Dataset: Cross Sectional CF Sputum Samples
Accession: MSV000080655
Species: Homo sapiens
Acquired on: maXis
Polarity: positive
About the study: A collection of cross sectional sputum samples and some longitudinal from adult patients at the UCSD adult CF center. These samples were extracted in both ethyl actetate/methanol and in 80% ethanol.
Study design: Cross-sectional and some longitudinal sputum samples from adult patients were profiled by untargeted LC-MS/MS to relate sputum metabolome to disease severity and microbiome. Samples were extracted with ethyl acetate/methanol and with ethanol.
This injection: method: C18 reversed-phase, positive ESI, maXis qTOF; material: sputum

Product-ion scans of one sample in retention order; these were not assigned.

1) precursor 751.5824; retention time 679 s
• 119.109 <45>
• 209.076 <59>
• 235.055 <62>
• 246.144 <63>
• 253.069 <168>
• 256.134 <78>
• 274.144 <95>
• 274.172 <50>
• 302.139 <100>
• 320.149 <999>
• 321.149 <220>
• 322.152 <60>
• 338.156 <192>
• 339.159 <49>
• 383.211 <55>
• 450.281 <69>
• 688.512 <57>
• 748.528 <70>

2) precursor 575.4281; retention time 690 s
• 94.032 <51>
• 147.010 <49>
• 153.051 <49>
• 174.163 <60>
• 182.055 <55>
• 187.013 <52>
• 191.141 <69>
• 229.083 <51>
• 233.027 <50>
• 240.910 <51>
• 351.304 <59>
• 463.304 <272>
• 464.308 <145>
• 497.357 <65>
• 561.309 <50>
• 565.697 <58>
• 573.507 <67>
• 575.433 <999>

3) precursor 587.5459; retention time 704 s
• 138.913 <137>
• 150.994 <111>
• 171.992 <111>
• 175.032 <107>
• 190.022 <122>
• 216.925 <199>
• 226.949 <137>
• 271.113 <139>
• 283.108 <113>
• 285.280 <109>
• 301.206 <130>
• 417.175 <118>
• 449.316 <124>
• 474.322 <120>
• 478.322 <126>
• 497.049 <109>
• 508.532 <154>
• 587.548 <999>

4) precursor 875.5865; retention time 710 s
• 196.136 <163>
• 279.119 <139>
• 300.138 <149>
• 306.115 <170>
• 323.111 <139>
• 323.292 <175>
• 324.120 <233>
• 324.927 <142>
• 510.314 <146>
• 533.322 <139>
• 670.631 <156>
• 812.592 <137>
• 816.575 <154>
• 818.644 <137>
• 872.624 <329>
• 872.711 <230>
• 873.626 <238>
• 875.586 <999>

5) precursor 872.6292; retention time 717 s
• 121.062 <149>
• 226.950 <182>
• 273.180 <172>
• 305.095 <132>
• 319.935 <146>
• 323.113 <999>
• 334.170 <137>
• 342.869 <168>
• 344.128 <154>
• 380.160 <151>
• 396.801 <158>
• 410.859 <222>
• 416.966 <142>
• 435.242 <142>
• 449.849 <144>
• 498.888 <137>
• 509.312 <135>
• 567.392 <135>

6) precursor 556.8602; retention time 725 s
• 82.949 <357>
• 99.117 <277>
• 104.008 <264>
• 158.970 <246>
• 168.891 <264>
• 210.042 <238>
• 216.923 <999>
• 217.212 <242>
• 226.950 <308>
• 304.002 <264>
• 305.143 <290>
• 315.339 <246>
• 425.304 <246>
• 452.733 <260>
• 499.358 <282>
• 508.553 <357>
• 509.546 <339>
• 528.820 <273>

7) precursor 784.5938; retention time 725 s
• 107.967 <71>
• 146.984 <79>
• 184.077 <96>
• 206.896 <62>
• 207.103 <97>
• 226.951 <71>
• 235.095 <135>
• 279.085 <741>
• 280.091 <105>
• 290.134 <86>
• 297.097 <999>
• 298.102 <155>
• 353.161 <457>
• 354.164 <142>
• 400.833 <64>
• 581.882 <66>
• 649.838 <64>
• 677.429 <90>

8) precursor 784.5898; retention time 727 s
• 184.072 <153>
• 187.077 <92>
• 189.085 <89>
• 207.103 <225>
• 208.105 <134>
• 216.920 <144>
• 217.082 <117>
• 235.096 <106>
• 279.085 <999>
• 280.090 <174>
• 290.140 <94>
• 291.136 <101>
• 297.095 <979>
• 298.097 <166>
• 336.145 <216>
• 337.147 <130>
• 353.157 <608>
• 354.158 <156>

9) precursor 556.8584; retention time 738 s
• 97.105 <162>
• 133.090 <200>
• 158.963 <377>
• 163.004 <164>
• 185.097 <170>
• 216.925 <839>
• 216.959 <180>
• 217.087 <164>
• 218.920 <364>
• 226.951 <999>
• 227.956 <164>
• 233.022 <258>
• 243.856 <185>
• 352.902 <210>
• 382.794 <180>
• 412.028 <167>
• 508.557 <228>
• 554.542 <488>

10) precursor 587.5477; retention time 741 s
• 90.979 <91>
• 104.006 <95>
• 132.985 <122>
• 134.038 <106>
• 158.961 <118>
• 207.127 <98>
• 216.920 <131>
• 218.074 <106>
• 226.961 <95>
• 242.854 <95>
• 242.931 <95>
• 263.953 <96>
• 270.980 <95>
• 283.282 <124>
• 312.991 <106>
• 459.315 <144>
• 460.313 <93>
• 587.546 <999>

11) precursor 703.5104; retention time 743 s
• 103.036 <66>
• 115.072 <65>
• 149.992 <64>
• 184.074 <71>
• 210.087 <64>
• 226.950 <112>
• 255.081 <62>
• 317.884 <64>
• 325.217 <65>
• 350.018 <61>
• 362.935 <72>
• 416.193 <65>
• 428.995 <68>
• 479.263 <81>
• 480.250 <65>
• 510.335 <75>
• 591.381 <93>
• 703.509 <999>

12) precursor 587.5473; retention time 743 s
• 90.975 <122>
• 128.955 <109>
• 158.963 <77>
• 163.969 <80>
• 175.021 <74>
• 176.011 <72>
• 189.021 <74>
• 190.017 <69>
• 201.842 <83>
• 217.106 <65>
• 226.949 <93>
• 233.022 <75>
• 285.864 <66>
• 307.961 <78>
• 314.858 <66>
• 323.162 <77>
• 331.004 <74>
• 587.544 <999>

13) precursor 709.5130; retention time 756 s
• 163.001 <109>
• 190.020 <116>
• 216.923 <131>
• 226.953 <106>
• 255.851 <119>
• 344.864 <116>
• 495.266 <583>
• 496.269 <451>
• 550.307 <126>
• 551.327 <928>
• 552.330 <292>
• 553.332 <138>
• 607.391 <999>
• 608.391 <802>
• 609.404 <159>
• 663.452 <671>
• 664.456 <654>
• 665.461 <181>

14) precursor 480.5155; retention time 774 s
• 80.949 <149>
• 104.007 <140>
• 134.018 <289>
• 158.966 <179>
• 162.997 <185>
• 202.044 <147>
• 206.899 <237>
• 216.924 <649>
• 217.042 <142>
• 226.950 <201>
• 229.969 <145>
• 297.034 <160>
• 335.130 <156>
• 337.107 <251>
• 411.221 <167>
• 437.346 <138>
• 477.264 <160>
• 480.514 <999>

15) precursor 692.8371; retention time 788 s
• 104.003 <113>
• 158.965 <142>
• 159.969 <127>
• 165.116 <115>
• 184.889 <117>
• 190.024 <123>
• 210.058 <129>
• 216.920 <156>
• 226.952 <999>
• 234.814 <144>
• 316.978 <133>
• 338.994 <133>
• 362.929 <127>
• 389.908 <113>
• 420.888 <140>
• 435.302 <125>
• 437.981 <119>
• 523.747 <117>

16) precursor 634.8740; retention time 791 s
• 132.000 <74>
• 158.963 <232>
• 168.111 <99>
• 176.059 <106>
• 185.897 <95>
• 216.921 <106>
• 223.952 <82>
• 226.950 <999>
• 232.899 <89>
• 234.942 <76>
• 258.917 <83>
• 276.977 <93>
• 357.940 <80>
• 361.004 <82>
• 371.167 <172>
• 383.112 <83>
• 480.843 <98>
• 495.438 <82>
